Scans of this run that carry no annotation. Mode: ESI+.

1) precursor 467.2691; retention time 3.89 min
121.0736 37
165.0816 26
173.1405 32
178.1127 25
184.0793 29
210.1733 25
219.1513 33
225.1128 34
231.1566 36
233.0824 31
239.0920 27
249.0940 23
251.1182 57
251.1416 83
256.0347 29
263.1174 40
265.1295 28
273.1768 30
275.1944 25
304.2167 27
312.0840 41
312.2093 27
325.1365 33
350.1596 32
354.2414 39
385.1772 30
407.2137 23
417.2698 24
429.2676 24
431.2180 23
431.2592 31
447.3012 23
449.2450 38
465.1802 26
465.2206 87
465.2877 100

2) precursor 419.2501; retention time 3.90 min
85.0251 35
121.0668 49
121.0974 35
157.1239 52
167.0582 63
167.1122 38
168.0796 38
175.1237 34
177.1193 39
179.0665 33
191.0350 52
191.0649 66
203.1297 44
208.0805 37
209.0830 57
217.0627 40
219.1055 50
219.1463 35
227.1260 41
245.1428 42
247.0794 33
251.0560 36
265.1137 40
273.1946 36
275.1498 34
293.2194 39
304.1671 41
311.2350 46
332.1328 37
381.2366 34
383.2097 51
391.1993 33
391.2301 43
403.2599 72
417.2257 56
419.2505 100

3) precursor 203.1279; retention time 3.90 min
83.0816 2
91.0579 2
97.0982 14
107.0825 6
115.0916 1
125.0934 11
126.0971 2
135.0842 3
139.0737 2
153.0846 2
153.0975 3
157.0878 3
157.1238 2
162.1317 2
169.1237 3
171.0833 2
171.1100 1
175.0889 1
185.1234 5
186.1177 2
189.1140 6
190.1270 1
199.9945 1
203.1299 100

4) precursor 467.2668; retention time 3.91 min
121.0357 12
125.1041 9
133.0820 14
139.0502 27
157.0923 11
167.0535 9
167.0694 10
167.1039 9
169.0548 10
169.0796 9
173.1029 10
173.1266 12
177.1102 15
189.0988 11
193.1158 9
211.1256 14
237.1458 9
251.1482 13
265.1358 16
269.1669 10
293.2018 12
308.1346 10
309.1564 14
311.1757 9
349.1799 13
357.9848 17
391.2015 12
433.2405 12
447.2281 10
448.2097 9
449.2655 19
450.2070 8
451.0824 10
465.2308 41
465.2599 46
467.2734 100

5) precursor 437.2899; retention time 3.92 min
88.0318 5
97.1011 5
109.1085 5
143.1114 5
149.0957 6
150.0668 5
159.1141 5
165.0998 4
175.1078 5
177.1176 5
179.0933 5
184.0746 5
196.1456 6
217.1532 5
230.1439 5
233.0828 7
234.0812 7
239.1270 5
239.1545 5
245.1480 4
252.1422 6
257.2531 4
266.1979 5
268.1736 4
279.1519 4
322.2047 5
337.1485 4
394.0992 6
418.2141 8
418.2686 11
419.2676 6
420.2545 4
420.2853 6
435.1481 4
435.2713 23
437.2842 100

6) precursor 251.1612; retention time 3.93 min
93.0684 6
99.0435 8
107.0828 7
121.0642 6
123.0416 7
123.0810 2
128.1358 1
147.0605 4
147.1205 6
151.1099 4
169.1172 4
170.1320 4
173.1223 5
178.0439 3
191.0914 3
224.0816 4
232.1459 4
233.1368 5
234.1272 6
235.1632 3
249.1799 6
251.1576 100

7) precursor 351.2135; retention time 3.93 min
95.0801 22
109.0699 24
123.0486 28
127.0727 24
135.0788 27
165.0429 24
169.0948 18
184.1019 30
193.1152 25
205.0397 22
207.1318 24
209.1153 31
219.0574 26
219.1274 25
226.0867 18
231.2020 32
247.1140 22
251.1123 99
251.1323 59
253.1740 30
255.1373 17
257.1468 34
264.1850 22
273.1703 31
277.2059 20
278.2487 20
289.1931 18
293.1648 81
313.1775 19
323.1638 28
327.1353 29
332.1713 26
333.1984 20
334.1949 23
335.1650 28
349.1886 100

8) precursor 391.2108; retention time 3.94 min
91.0506 8
113.0612 7
121.0544 11
139.1193 10
149.0166 10
163.0775 10
165.0859 8
168.1107 8
171.1182 7
179.1022 9
187.1417 9
193.0835 8
201.0199 10
203.1307 16
210.0800 8
219.1296 7
225.1470 8
231.1312 10
237.1485 10
253.1302 7
257.1654 8
275.0325 8
283.1484 7
293.2182 13
294.1515 9
313.1602 10
325.2025 7
328.7234 8
336.2169 15
355.2175 9
371.1530 9
373.1935 15
373.2286 16
374.1707 7
389.1768 22
391.2059 100

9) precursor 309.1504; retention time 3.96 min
95.0511 14
95.0861 19
99.0462 19
101.0927 15
123.0801 15
130.0490 13
133.0999 13
135.1147 13
143.1039 13
161.0544 19
162.0659 18
167.1037 19
170.1316 14
181.1193 15
185.0951 21
189.1290 14
195.0858 15
202.1172 12
203.1043 12
209.1524 24
230.1448 18
233.1165 14
235.0735 13
245.1163 15
245.1885 15
249.0922 13
253.1440 11
265.1787 11
267.0937 17
275.1986 16
281.2110 11
291.1514 15
291.1967 25
293.2173 14
307.1523 23
309.1495 100

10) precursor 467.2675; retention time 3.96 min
99.0404 21
121.0352 26
123.0274 20
135.1102 21
139.0561 24
145.0720 21
151.0386 20
155.0977 30
197.0897 25
209.1056 21
222.1256 27
239.1619 25
253.1096 23
261.1125 21
262.1486 29
263.1124 39
270.0725 23
273.1183 23
309.1345 33
309.1726 29
331.2184 23
335.1157 22
337.1152 23
357.2170 27
359.2220 21
367.1255 21
380.2378 25
401.2234 25
418.1520 22
419.0768 28
447.2164 27
449.2209 24
449.2725 33
450.2564 46
465.2447 100
465.2894 48

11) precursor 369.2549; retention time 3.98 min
99.0850 17
105.0656 14
110.0925 14
135.1082 12
137.0554 16
143.0898 14
154.0917 14
163.0757 14
173.1037 20
181.1275 15
186.0723 21
189.1180 15
204.1329 11
207.1327 33
227.0992 19
229.1375 18
253.1664 20
257.1523 13
259.2335 15
277.2067 44
279.1624 15
288.1074 12
290.0876 16
295.2123 24
296.2430 12
303.1475 17
323.2527 12
333.2473 12
335.1999 13
335.2312 21
350.2492 23
351.2242 30
351.2555 37
352.2763 15
367.2013 100
367.2412 30

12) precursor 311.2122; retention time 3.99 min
109.1002 20
113.0513 26
135.0736 17
139.1036 24
159.1033 18
165.1206 28
167.1357 17
169.1098 20
171.0965 27
173.1249 26
177.1612 23
193.1049 15
197.1527 16
205.0895 16
209.1349 18
211.1166 18
217.1674 29
218.1488 19
247.1946 27
250.2322 17
253.2686 18
257.1926 29
258.1785 30
272.1062 18
273.1650 17
275.1757 90
275.2017 100
276.1855 52
293.1652 19
293.1935 34
293.2216 82
296.2179 16
309.1104 21
309.1511 18
309.2058 20
311.2122 39

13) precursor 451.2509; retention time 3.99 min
99.0353 7
99.0496 10
109.0995 20
145.0573 7
156.0620 10
157.0707 8
162.1048 10
163.0770 11
167.0588 7
183.0920 8
191.1325 8
193.1120 8
206.0631 7
212.0922 9
217.1322 16
221.0983 7
225.1037 8
235.1177 10
239.1034 8
251.1691 8
261.1572 9
267.1730 7
277.1736 8
319.2130 9
328.2246 8
335.1580 10
349.1960 7
393.2478 8
406.2892 9
417.1146 8
431.2390 7
432.2448 8
449.1732 12
449.2310 60
449.2884 14
451.2471 100

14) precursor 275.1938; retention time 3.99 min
91.0477 96
93.0621 63
95.0868 61
97.0986 32
121.0919 53
126.0932 66
133.0860 30
133.1134 100
139.0984 15
157.0929 50
162.1320 56
167.0935 89
171.1009 63
172.1313 70
181.0544 61
183.0404 39
188.0896 36
189.1090 33
201.0318 51
205.1479 54
215.1038 40
216.1554 32
226.1102 72
239.1769 58
247.1878 25
249.0657 40
256.2025 50
256.9429 31
257.1733 68
257.2035 47
263.0252 46

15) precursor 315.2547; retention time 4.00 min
95.0905 2
111.0471 1
127.0749 1
149.0626 8
151.0582 1
151.1168 1
156.1378 2
159.0843 2
170.1296 1
189.1284 1
199.1143 2
200.1371 2
212.2019 100
212.2447 2
213.0581 1
213.2046 16
214.8480 1
222.1151 1
226.1174 1
240.1321 1
257.1685 1
266.0745 1
267.1558 1
279.1738 2
283.0734 1
297.0890 1
297.1566 1
299.1313 2
311.9799 2
313.1472 5
313.1833 2
313.2274 1

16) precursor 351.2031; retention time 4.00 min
93.0562 24
114.0805 14
123.0546 15
133.0448 21
150.0515 12
157.0919 17
157.1086 13
159.0928 14
171.0978 24
175.0789 20
179.0735 17
190.0937 29
191.0734 13
192.0913 14
201.1235 19
205.1373 15
209.0272 12
213.1553 14
224.2525 20
236.9733 15
259.1859 15
260.2313 19
273.1495 21
281.1923 15
284.3086 12
291.1450 26
294.1645 16
306.1982 19
309.1607 17
313.0737 20
317.2031 21
331.1667 24
332.2112 19
335.2267 15
349.1736 100
349.2361 40

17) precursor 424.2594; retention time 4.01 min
99.0354 29
99.0797 37
107.0858 39
121.0566 25
123.0724 35
125.0898 43
137.0537 27
167.0623 38
173.1060 28
176.0906 25
179.1386 27
188.1146 44
192.0573 45
218.1704 34
221.1128 33
225.1064 40
229.1484 83
243.1437 28
249.1517 38
255.2143 35
263.1246 36
273.2112 27
307.0469 28
323.1452 27
336.0989 44
344.0559 43
345.2596 48
381.1270 33
387.2065 30
391.2481 51
405.2996 29
406.1684 34
422.1783 35
422.2496 32
422.2856 43
424.2534 100

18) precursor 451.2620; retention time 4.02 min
95.0827 3
123.1224 3
166.0759 3
167.0906 3
197.1169 3
225.1044 3
227.1602 3
228.1313 4
245.1465 7
249.1386 5
251.1442 4
261.1752 6
267.1488 4
268.1564 3
274.1339 3
286.1311 4
295.1819 4
296.1554 3
315.0858 3
333.1939 3
335.1877 19
336.1848 3
347.1765 4
351.2138 3
370.2691 3
377.1954 3
393.2133 3
393.2447 6
397.2516 4
413.2532 3
431.2469 3
431.2723 5
433.2511 4
434.3187 3
449.2539 39
451.2621 100

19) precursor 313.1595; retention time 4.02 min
105.0320 25
109.0315 25
141.1012 25
149.1125 15
155.1495 27
159.1087 39
163.1142 18
167.1039 27
189.1341 24
191.1035 38
199.0851 25
201.0960 20
202.9520 19
205.1558 25
209.1526 24
210.1501 44
212.1923 100
217.1467 23
219.1427 25
233.1759 44
241.1535 44
251.1843 39
255.1879 25
259.1517 31
270.0808 34
275.0677 19
275.2027 25
276.2011 23
278.1324 25
283.0464 36
283.0733 25
283.1107 17
283.1285 31
293.0267 19
293.1902 15
295.1501 24

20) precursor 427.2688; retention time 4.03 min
83.0459 18
99.0419 18
107.0783 14
133.0972 20
149.0393 13
151.0720 23
152.0731 12
153.0890 11
165.0396 12
165.0625 13
165.0862 13
167.0758 16
171.1239 13
174.0877 18
179.0956 10
188.0446 19
209.1457 10
211.0700 14
214.1464 15
215.0675 12
226.1695 13
259.1494 18
269.1889 15
273.1163 18
275.1367 10
277.0915 11
325.2095 14
327.1210 10
361.2029 11
391.2309 17
395.2422 19
409.2073 17
411.2410 24
424.2640 16
425.2511 22
427.2644 100

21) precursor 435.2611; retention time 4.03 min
123.0827 36
125.0995 35
137.0697 32
138.0370 44
143.0979 39
171.1105 37
193.1292 30
195.0884 33
203.0989 36
205.0778 31
206.0869 35
213.0034 31
227.1241 30
249.1183 32
249.1723 40
261.0878 40
261.1069 49
261.1626 42
277.1515 37
279.1055 34
297.1116 31
297.1489 39
304.1436 38
323.1811 48
335.1816 34
337.1679 31
348.0831 36
377.1841 32
391.2321 45
401.2604 31
416.2272 62
417.2424 39
419.2613 43
419.3024 30
433.2278 100
433.2662 51

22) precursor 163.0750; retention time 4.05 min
105.0282 100
106.0324 27
106.9112 7
131.0285 4

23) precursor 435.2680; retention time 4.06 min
123.0413 4
137.0581 4
139.1106 5
148.9432 3
165.0613 3
168.0745 3
183.0924 4
197.1223 3
207.1322 3
209.0874 3
209.1364 3
213.0003 3
219.1396 3
231.1156 6
242.1142 3
245.1376 3
253.0744 3
301.0757 4
331.1085 3
331.1610 3
335.1803 4
337.2073 4
345.6806 4
363.0227 4
379.2808 3
383.2079 3
398.3082 3
400.1593 3
401.2082 8
402.2125 4
417.1646 3
417.2522 5
419.2341 7
433.2220 3
433.2642 9
435.2673 100

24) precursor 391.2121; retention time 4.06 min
133.0575 43
149.0213 61
156.0717 49
165.0961 42
168.0825 59
181.1101 68
183.0981 46
183.1346 72
189.1334 100
191.1407 77
192.0847 39
197.0179 41
197.1277 39
201.1616 42
203.0733 55
203.0961 52
213.1218 69
217.0836 40
218.1557 49
219.1251 61
223.0752 46
242.0650 46
251.1334 39
269.1523 64
275.1272 39
279.1514 47
291.1803 57
293.2081 52
315.1186 44
333.1688 67
354.2195 45
371.1559 59
371.2201 73
375.2843 70
389.1580 40
389.2854 59

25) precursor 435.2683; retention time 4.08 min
111.0778 5
121.0988 7
123.0809 4
126.1065 6
157.1076 8
167.0710 13
167.1118 7
171.1026 5
189.1246 5
191.1245 5
192.1441 4
193.0963 5
193.1562 4
215.1342 4
232.1215 8
251.1343 11
263.1335 6
293.1869 5
295.1554 5
307.1959 4
319.1424 6
331.1172 6
335.1835 4
345.2399 5
351.1859 6
373.2510 4
378.2562 4
383.2123 5
401.2208 8
415.2322 4
416.1176 5
417.2554 6
419.2207 5
419.2757 8
433.2440 14
435.2690 100

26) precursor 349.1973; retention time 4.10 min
107.0795 45
127.0719 55
145.0935 25
151.1018 25
159.0824 33
167.1281 30
179.1024 36
189.1408 51
190.0952 30
191.0970 34
213.1525 45
221.1208 36
221.1457 30
223.1095 28
233.0990 34
234.1108 31
249.1424 41
251.1316 76
259.2150 24
265.1583 30
277.1856 46
293.1828 22
294.2136 32
295.2237 36
303.1398 47
319.1252 52
327.1469 29
328.1594 36
330.1918 37
333.1707 55
333.1913 84
333.2504 26
333.3099 26
338.1319 28
347.1865 100
347.2994 44

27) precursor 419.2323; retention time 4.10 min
93.0683 37
99.0401 23
121.1072 28
153.1235 38
167.0690 55
181.0552 34
182.0445 33
191.0710 66
193.1149 33
197.0838 31
201.1065 23
207.0752 25
208.0667 27
215.1153 28
231.0895 23
231.1200 100
232.1231 28
233.0991 25
235.0858 35
242.1469 44
245.1350 88
247.1783 31
254.1695 35
261.1100 30
292.1974 22
314.0409 24
326.1002 22
335.1439 31
335.1791 37
383.2401 25
385.1274 22
385.2285 33
401.2184 42
401.2640 24
417.2231 28
417.2379 32

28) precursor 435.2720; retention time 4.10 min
93.0438 2
95.0809 2
139.1049 2
163.0767 2
167.1126 2
175.0742 2
179.0019 2
182.1266 2
205.0909 2
206.0573 3
209.0893 2
213.1079 2
224.0429 4
226.1016 2
228.9981 3
237.0751 2
237.1131 3
245.1473 2
274.1003 3
299.1937 2
303.1807 2
311.0677 2
319.1591 3
320.1961 2
331.1157 2
333.2057 2
335.1824 6
336.1797 2
367.2043 2
379.2443 2
397.2531 2
398.2484 2
401.2684 2
417.2704 7
433.2586 13
435.2682 100

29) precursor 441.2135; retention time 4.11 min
83.0496 61
95.0851 67
127.0657 70
130.0377 63
135.1043 64
141.0885 65
143.1070 59
156.0857 55
156.1165 73
163.1066 58
164.0772 62
173.1393 58
177.0854 100
191.1325 87
201.0950 57
211.1260 58
211.1443 57
221.0983 65
227.1515 55
233.0679 76
238.1548 62
243.0551 55
243.1147 77
269.1345 100
273.0952 62
281.1167 61
283.1390 67
292.1492 89
295.0543 58
351.2186 87
381.1921 59
381.2395 68
400.2742 75
405.2643 59
425.3087 61
439.2240 98

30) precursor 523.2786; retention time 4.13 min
127.0809 23
137.0278 25
141.0959 23
148.0843 22
165.0544 33
177.0921 28
178.1348 31
184.0787 37
186.1301 32
201.1263 21
209.1373 26
227.1366 23
245.1521 26
251.1078 26
261.1172 100
263.1248 22
265.1454 21
284.1869 35
285.1384 28
285.1714 54
287.1718 33
289.2291 27
293.1883 38
311.2343 34
327.1002 35
371.2438 23
409.1894 24
428.1996 21
462.2152 30
463.2789 31
469.3114 22
471.3130 21
478.0526 25
521.2499 23
521.2936 42
521.3394 48

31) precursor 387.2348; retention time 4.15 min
111.0804 17
115.0308 23
123.0818 24
125.0960 19
155.1061 20
162.0762 26
178.0666 21
179.0980 24
187.0855 20
189.1172 17
195.1401 16
207.0751 17
211.0954 21
223.1299 18
227.0496 18
230.1858 24
232.1458 20
234.0779 22
243.1552 18
259.0992 23
266.1382 19
278.0984 29
283.0436 18
291.1130 21
293.2029 18
315.1775 22
351.2717 30
353.2291 17
369.2429 22
369.2732 17
371.2186 20
385.1817 22
385.2225 21
385.2545 47
385.2894 25
387.2295 100

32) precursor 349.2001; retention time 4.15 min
93.0700 6
107.0872 8
120.0869 8
123.0852 5
136.0832 5
163.0742 5
163.1167 9
175.0722 8
180.0987 6
189.1096 6
190.1103 15
190.1488 7
195.1088 6
195.1441 16
196.1402 9
213.1516 10
231.0037 5
233.1203 12
236.1129 5
249.2249 6
259.2176 8
265.1060 7
277.2212 8
291.1700 6
293.2142 7
294.2516 7
295.2258 14
299.0663 5
311.2272 6
314.0853 6
324.1259 7
333.2089 6
343.2308 6
347.1170 9
347.1935 6
349.2037 100

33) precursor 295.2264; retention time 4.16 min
93.0680 7
95.0834 8
97.1085 7
99.0782 15
105.0692 7
107.0811 7
109.0976 5
111.0801 7
113.0938 12
121.1018 11
125.0975 10
151.1085 24
151.1248 13
153.1008 6
159.1096 6
163.1098 7
163.1290 7
165.1301 7
167.1012 8
171.1036 9
173.1277 11
177.1642 5
179.1403 13
185.1276 5
189.1107 27
190.1069 5
193.1350 6
207.1454 6
221.1510 6
241.1882 14
249.2188 6
259.1962 9
259.2264 5
276.1637 7
277.2127 100
278.2184 25

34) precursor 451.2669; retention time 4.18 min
127.0785 5
137.0548 4
143.1028 3
155.1065 3
159.1237 5
164.1122 4
166.0571 3
179.1144 3
184.1068 3
196.1003 3
215.1444 4
229.1260 4
233.1393 3
234.1629 3
239.1223 3
250.1058 4
250.2191 5
251.1226 8
265.1429 3
275.2109 3
289.1856 3
296.1570 3
309.1625 7
310.1659 5
317.2109 4
322.1326 3
336.1863 4
379.2086 4
393.2384 6
415.2544 4
432.1979 4
433.2430 6
434.2540 4
449.2130 11
449.2538 25
451.2688 100

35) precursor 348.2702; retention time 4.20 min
83.0806 23
95.0842 27
109.0962 22
133.0995 30
149.1302 45
153.0976 32
154.0683 27
160.1255 20
165.1132 27
171.0963 31
173.1173 78
175.0986 22
179.1465 30
183.1033 59
189.0879 29
189.1121 24
190.1090 25
195.1351 27
196.1379 25
207.1373 24
209.1194 23
213.1429 94
214.1500 37
249.1084 27
267.1703 22
277.2110 100
283.1886 21
295.2174 91
297.2196 21
302.6962 27
307.1900 30
312.2223 22
314.2499 35
328.2006 33
330.1762 30
346.2801 28

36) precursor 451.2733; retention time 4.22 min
125.0927 18
137.0535 18
157.0963 22
171.0731 14
176.1034 14
180.1158 16
183.0982 21
223.1270 14
233.1119 17
233.1674 19
251.1900 15
252.0939 18
252.1336 15
256.2329 16
266.1320 18
267.1200 14
277.1779 15
279.1169 14
282.1661 14
284.1604 17
293.1373 15
297.1045 16
304.1381 16
309.1660 38
335.1491 27
389.2156 22
393.2188 14
394.2910 14
395.0080 14
407.2977 15
413.2551 17
430.2421 16
433.2715 16
435.2168 14
449.1982 16
449.2472 100

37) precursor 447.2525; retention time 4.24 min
163.0606 9
167.0892 8
179.1445 12
190.1193 14
191.0683 10
191.1496 9
199.1450 8
206.1104 10
219.1125 10
225.1661 16
228.1408 8
229.0701 10
235.0921 9
243.1353 12
245.1540 16
250.1162 15
260.1617 9
261.1490 11
275.1289 8
289.1761 9
293.1118 8
294.2140 12
297.1470 13
305.1764 9
318.1413 13
321.1739 13
333.1625 9
335.2224 11
341.1479 11
373.1196 12
391.2312 11
410.2722 12
410.3009 9
431.2910 17
445.2530 22
447.2535 100

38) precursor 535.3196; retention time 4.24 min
109.0643 14
133.0316 15
133.1042 18
151.1120 19
155.0710 14
167.0699 21
173.1391 17
177.0539 29
209.0838 15
218.1655 16
220.1480 19
227.1181 19
229.1056 15
235.0896 15
245.1494 18
247.1171 15
248.1405 14
265.1251 16
281.1164 15
309.2012 14
312.1973 31
336.1578 19
343.2493 15
355.1164 21
361.2309 18
373.1997 18
377.2258 15
419.1682 15
419.2216 20
419.2919 16
422.0694 14
447.2559 16
472.2550 15
517.3334 16
518.2766 15
533.3145 100

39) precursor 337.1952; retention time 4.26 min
91.0527 9
95.0839 10
109.0642 7
141.0909 6
151.1110 6
163.1066 6
167.0975 5
169.0979 6
181.1322 7
187.1173 6
191.1107 6
199.1331 9
207.1280 8
209.1276 5
222.0681 7
231.0479 8
235.1273 6
236.0638 6
240.1055 7
241.1535 6
243.1390 5
259.1242 5
264.1799 8
274.0965 8
275.1873 6
276.1756 6
301.2350 7
309.0269 8
319.1728 6
319.2141 5
320.1779 10
321.1730 11
321.2527 6
335.1986 11
335.2255 17
337.1966 100

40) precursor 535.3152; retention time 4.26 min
133.0866 7
161.0615 9
163.1223 8
177.0467 8
181.0450 6
188.0717 11
209.0770 8
210.0415 6
219.1064 8
225.1257 7
228.1360 6
247.1717 7
251.1192 8
257.0905 6
267.1460 7
283.1924 6
288.1516 6
289.0845 6
311.1414 6
328.1299 6
329.1402 6
333.1916 6
346.2140 6
349.1167 7
357.2621 6
419.2385 15
431.2746 6
459.1956 8
473.3128 10
477.2878 10
497.2897 7
500.3009 6
515.3008 13
517.3250 11
533.3018 56
535.3210 100

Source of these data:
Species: Homo sapiens
MS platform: maXis
Preparation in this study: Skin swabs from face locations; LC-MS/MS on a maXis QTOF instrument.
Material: facial skin swab
Time: end of washout, week 4
Treatment: no cleanser (washout, water only)
Dataset: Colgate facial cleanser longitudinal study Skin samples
